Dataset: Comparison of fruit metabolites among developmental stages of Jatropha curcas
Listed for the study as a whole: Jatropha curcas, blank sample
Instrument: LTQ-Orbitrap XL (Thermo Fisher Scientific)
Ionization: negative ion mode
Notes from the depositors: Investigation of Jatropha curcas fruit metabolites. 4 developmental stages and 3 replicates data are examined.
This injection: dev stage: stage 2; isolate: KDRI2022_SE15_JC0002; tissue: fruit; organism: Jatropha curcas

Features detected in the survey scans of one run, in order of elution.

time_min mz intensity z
43.84 295.227 4.6e6 1
43.92 160.956 3.7e6 -
43.92 162.953 2.5e6 -
43.92 207.059 2.0e6 -
44.16 452.276 5.2e6 1
44.22 311.222 2.1e6 1
44.54 409.235 3.6e6 1
44.57 435.250 1.1e6 1
44.57 483.271 1.1e6 -
44.90 162.953 2.4e6 -
45.10 564.329 4.1e6 1
45.13 579.282 1.0e6 1
45.25 505.255 1.3e6 1
45.54 265.147 1.9e6 1
45.87 162.953 2.3e6 -
45.96 697.210 1.5e6 -
45.96 1178.427 1.1e6 1
45.99 160.956 3.8e6 -
46.24 431.219 4.6e7 1
46.24 651.188 1.1e6 1
46.27 863.445 9.4e6 1
46.27 152.996 4.2e6 1
46.27 1295.672 1.4e6 1
46.36 780.328 3.0e6 1
46.39 160.956 3.0e6 -
46.47 297.152 1.2e6 1
47.02 160.956 3.8e6 -
47.17 160.956 3.9e6 -
47.41 160.956 3.7e6 -
47.55 697.210 1.5e6 -
47.61 207.059 1.9e6 -
47.61 749.531 1.5e6 1
47.99 780.327 1.1e6 1
48.02 431.219 9.1e6 1
48.02 395.243 1.1e6 1
48.20 160.956 3.5e6 -
48.37 473.281 3.3e6 1
48.46 218.962 4.4e6 -
48.49 160.956 3.6e6 -
48.78 311.168 2.5e6 1
